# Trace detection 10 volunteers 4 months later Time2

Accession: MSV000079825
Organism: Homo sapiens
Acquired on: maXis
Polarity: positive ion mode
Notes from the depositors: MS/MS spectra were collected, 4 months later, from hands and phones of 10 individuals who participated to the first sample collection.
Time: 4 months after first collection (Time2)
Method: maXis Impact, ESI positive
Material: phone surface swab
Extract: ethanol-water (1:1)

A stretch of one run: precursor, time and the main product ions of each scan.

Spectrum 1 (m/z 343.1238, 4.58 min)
(127.073 25);(127.118 31);(181.014 40);(199.026 27);(226.217 304);(227.099 22);(227.224 33);(240.250 30);(242.058 44);(253.070 22);(257.075 31);(270.048 25);(285.078 95);(313.071 373);(314.076 100);(317.153 25);(322.159 26);(327.212 34);(328.096 92);(335.180 24);(341.195 54);(343.121 999)

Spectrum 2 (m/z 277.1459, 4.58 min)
(95.049 107);(97.067 97);(125.100 94);(137.134 110);(158.107 100);(167.107 103);(177.066 97);(181.061 100);(203.107 124);(209.090 87);(223.110 105);(225.059 86);(231.109 89);(231.181 110);(238.132 87);(241.074 108);(244.137 95);(258.215 105);(259.156 92);(266.101 103);(267.147 102);(277.143 999)

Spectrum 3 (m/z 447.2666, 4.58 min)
(105.071 174);(121.102 244);(125.099 172);(133.063 416);(134.068 188);(139.114 347);(185.117 646);(203.127 343);(227.134 450);(241.143 664);(245.139 999);(246.139 190);(257.132 184);(258.161 166);(259.154 991);(391.210 220);(409.261 291);(413.242 170);(427.229 276);(429.247 543);(445.219 254);(445.251 426)

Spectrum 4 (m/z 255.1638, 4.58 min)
(81.064 495);(83.084 469);(85.069 539);(104.084 495);(109.101 582);(139.115 573);(153.094 895);(156.064 660);(159.102 556);(166.072 547);(193.160 791);(195.142 999);(196.143 521);(201.093 565);(204.932 452);(208.175 452);(214.112 504);(224.104 582);(237.074 591);(242.101 460);(244.134 530);(245.108 487)

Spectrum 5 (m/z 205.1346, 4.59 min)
(114.970 110);(123.127 202);(140.117 179);(155.088 196);(157.095 173);(167.041 196);(168.040 123);(171.041 169);(178.120 249);(183.148 173);(184.062 216);(187.079 159);(191.171 63);(192.086 202);(197.030 216);(198.109 66);(202.101 189);(203.090 226);(205.132 999)

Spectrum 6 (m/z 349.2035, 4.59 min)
(97.032 176);(101.101 167);(139.049 179);(145.094 192);(151.079 365);(157.107 182);(186.141 179);(197.113 170);(197.164 260);(205.120 220);(217.086 182);(227.099 213);(243.109 198);(267.160 167);(295.087 176);(302.099 192);(305.231 167);(307.188 204);(309.172 182);(317.146 182);(347.182 179);(349.200 999)

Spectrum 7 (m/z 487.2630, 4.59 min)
(89.061 467);(98.987 422);(107.087 733);(137.145 460);(141.096 422);(159.089 500);(171.106 441);(239.128 441);(245.140 999);(246.145 960);(280.183 480);(326.143 506);(361.170 448);(381.198 480);(451.246 454);(467.302 863);(469.246 525);(471.305 863);(485.246 753);(485.287 578);(485.318 441);(487.269 545)

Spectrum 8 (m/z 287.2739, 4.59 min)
(83.047 462);(99.081 401);(123.120 401);(129.055 374);(130.006 435);(133.104 435);(143.089 360);(147.116 367);(150.977 401);(155.068 313);(211.141 421);(226.219 972);(244.019 428);(246.118 360);(247.133 333);(253.212 469);(256.160 428);(268.133 353);(269.141 442);(270.249 340);(271.176 999);(279.155 455)

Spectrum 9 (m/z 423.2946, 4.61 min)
(99.084 70);(109.064 63);(117.070 60);(122.104 63);(145.104 63);(177.056 60);(183.169 64);(184.189 60);(201.138 66);(209.125 89);(215.136 61);(221.152 71);(240.233 999);(241.234 203);(267.118 68);(273.155 62);(283.135 74);(333.175 62);(421.218 216);(421.257 285);(421.286 67);(423.290 959)

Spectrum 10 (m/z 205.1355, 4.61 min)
(106.054 448);(107.053 377);(116.037 784);(119.051 387);(136.047 520);(144.976 377);(149.010 530);(151.079 642);(167.089 591);(175.083 612);(177.048 418);(178.115 999);(179.082 469);(183.099 672);(184.092 530);(193.098 774);(194.090 601);(194.098 479);(196.095 764);(198.073 581);(201.067 489);(203.104 520)

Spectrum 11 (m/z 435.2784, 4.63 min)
(156.091 155);(189.118 171);(197.164 202);(199.122 158);(199.161 207);(215.140 155);(227.128 210);(245.135 292);(250.159 168);(263.092 158);(265.169 163);(277.097 186);(318.174 171);(319.187 194);(335.234 168);(337.146 155);(358.199 171);(369.255 155);(377.227 202);(417.256 261);(433.256 999);(433.340 158)

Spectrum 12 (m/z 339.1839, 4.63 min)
(88.046 84);(121.066 79);(143.108 79);(165.954 82);(178.058 106);(206.124 94);(214.109 88);(217.193 100);(221.123 83);(224.125 88);(240.232 119);(265.104 101);(281.083 84);(297.250 126);(302.258 98);(318.160 97);(323.176 80);(328.134 86);(333.189 88);(337.213 84);(337.270 79);(339.180 999)

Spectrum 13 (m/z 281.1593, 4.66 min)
(101.059 390);(113.066 337);(115.036 344);(117.077 417);(121.065 357);(123.076 384);(133.065 999);(147.080 443);(162.042 390);(176.149 423);(178.077 450);(183.078 357);(191.097 430);(197.064 357);(199.075 662);(205.117 397);(211.076 503);(213.096 397);(239.111 728);(252.153 404);(260.128 450);(262.124 370)

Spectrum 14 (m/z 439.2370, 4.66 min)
(143.105 46);(153.087 49);(179.146 51);(193.125 46);(193.166 42);(195.099 102);(203.133 71);(213.107 60);(218.056 49);(227.153 45);(237.006 43);(259.089 44);(267.122 46);(271.121 49);(291.138 48);(309.165 42);(318.283 61);(326.158 56);(402.170 52);(422.242 45);(437.242 199);(439.232 999)

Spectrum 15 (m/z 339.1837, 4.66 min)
(99.090 256);(107.084 221);(157.087 231);(167.066 207);(175.109 315);(190.132 280);(194.074 256);(196.137 217);(219.139 214);(227.162 228);(240.167 312);(259.089 224);(263.206 231);(277.269 277);(291.172 217);(319.247 235);(320.196 301);(329.921 217);(330.673 228);(337.201 677);(337.237 330);(339.180 999)

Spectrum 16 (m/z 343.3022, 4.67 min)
(240.234 999);(241.236 170);(343.298 148)

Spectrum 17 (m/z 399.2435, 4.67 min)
(109.067 685);(109.104 637);(135.081 519);(155.124 598);(173.080 551);(173.124 543);(177.104 559);(193.120 724);(207.100 559);(209.117 693);(211.133 661);(227.130 763);(243.096 622);(293.210 732);(299.087 566);(317.220 566);(363.209 810);(379.142 551);(379.252 622);(383.210 535);(397.251 677);(397.260 999)

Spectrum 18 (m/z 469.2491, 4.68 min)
(107.084 202);(155.111 209);(175.147 333);(197.088 224);(204.113 230);(204.164 215);(227.130 308);(245.077 268);(247.172 230);(253.089 212);(261.044 205);(261.068 246);(293.191 227);(312.150 221);(316.664 224);(319.166 218);(354.203 199);(363.185 205);(453.265 215);(466.266 252);(467.218 358);(467.272 999)

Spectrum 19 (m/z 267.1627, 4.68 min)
(95.086 111);(121.103 111);(133.102 118);(165.056 102);(177.064 162);(184.097 105);(185.084 123);(195.115 100);(207.032 100);(212.099 132);(223.200 111);(225.107 102);(228.095 121);(233.156 118);(235.111 114);(248.108 127);(249.182 161);(249.216 100);(251.208 168);(259.125 102);(260.154 143);(267.160 999)

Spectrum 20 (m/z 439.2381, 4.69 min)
(114.069 310);(171.098 292);(171.147 354);(173.098 315);(173.116 363);(175.086 292);(181.048 334);(183.102 292);(211.098 506);(251.124 550);(258.100 339);(267.125 406);(269.170 325);(283.156 325);(287.131 301);(289.156 397);(337.185 468);(419.201 310);(423.247 349);(423.724 339);(425.885 392);(437.248 999)

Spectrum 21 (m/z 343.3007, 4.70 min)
(97.065 42);(99.084 44);(135.081 74);(135.120 45);(155.044 44);(163.074 44);(163.116 44);(169.130 42);(188.118 44);(215.916 40);(227.216 40);(240.233 999);(241.238 157);(257.081 54);(269.177 42);(281.215 46);(323.231 43);(325.240 48);(341.204 50);(341.707 42)

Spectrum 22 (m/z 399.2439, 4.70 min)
(95.087 372);(96.048 390);(96.995 414);(119.086 597);(120.067 414);(123.078 378);(123.124 378);(135.081 402);(167.108 390);(171.105 542);(173.117 396);(181.127 439);(211.136 962);(225.118 530);(227.128 396);(230.175 439);(309.169 408);(333.120 432);(379.252 451);(380.173 451);(397.197 487);(397.231 999)

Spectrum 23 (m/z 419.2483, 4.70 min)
(97.104 337);(125.098 826);(137.100 319);(167.070 243);(179.101 196);(189.105 196);(227.129 999);(228.132 311);(229.146 440);(230.139 258);(231.109 199);(245.138 735);(303.159 478);(338.156 214);(399.237 413);(400.243 284);(402.182 226);(403.232 287);(403.316 217);(409.712 202);(417.219 366);(417.264 399)

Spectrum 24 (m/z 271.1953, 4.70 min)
(111.085 731);(118.074 670);(119.085 695);(139.080 706);(171.049 682);(178.008 828);(179.111 792);(206.093 999);(211.077 780);(221.037 853);(225.046 841);(228.120 695);(229.219 975);(230.114 828);(234.184 926);(235.086 767);(237.187 804);(243.099 865);(244.149 853);(249.112 670);(251.120 780);(260.147 719)

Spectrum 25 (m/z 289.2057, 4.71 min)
(95.093 120);(107.088 103);(111.082 213);(119.084 105);(137.136 120);(153.095 112);(159.079 127);(165.125 110);(178.994 103);(191.055 125);(198.090 108);(201.076 113);(214.034 108);(236.213 139);(240.092 117);(245.070 142);(245.171 215);(246.191 113);(249.131 124);(271.192 999);(272.150 110);(272.195 203)

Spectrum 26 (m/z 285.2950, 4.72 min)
(101.060 49);(108.054 41);(128.071 41);(148.119 47);(163.986 55);(171.114 49);(173.155 43);(185.954 51);(202.013 48);(202.158 48);(203.030 47);(235.046 52);(237.147 45);(240.234 999);(241.236 185);(243.068 47);(244.242 53);(249.081 55);(255.129 55);(263.112 55);(267.120 47);(282.148 56)

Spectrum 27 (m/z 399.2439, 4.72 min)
(109.103 394);(125.096 534);(155.113 240);(191.106 354);(192.141 233);(193.134 290);(205.154 244);(211.134 408);(227.127 354);(229.110 233);(255.129 240);(256.134 240);(289.212 254);(321.199 254);(335.201 261);(339.178 286);(351.189 247);(356.213 240);(360.202 276);(381.246 244);(392.179 233);(399.240 999)

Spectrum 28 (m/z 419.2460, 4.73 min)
(97.099 102);(109.099 116);(166.077 84);(171.104 132);(227.128 158);(229.139 144);(231.148 104);(233.118 120);(245.142 107);(249.156 84);(303.157 121);(307.202 95);(332.168 125);(375.174 86);(386.133 89);(389.094 121);(399.243 205);(400.230 187);(401.254 109);(417.220 98);(417.261 99);(419.245 999)

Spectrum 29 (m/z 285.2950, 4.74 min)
(85.071 54);(95.089 63);(97.101 47);(109.108 49);(123.087 47);(147.075 48);(157.080 47);(168.089 60);(177.011 50);(225.044 54);(225.104 57);(233.092 53);(236.100 50);(240.233 789);(241.233 210);(255.113 47);(256.103 58);(265.118 49);(266.185 47);(267.155 52);(275.149 50);(285.292 999)

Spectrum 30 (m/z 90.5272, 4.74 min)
(79.018 630);(79.121 155);(88.024 859);(88.110 458);(90.525 999)
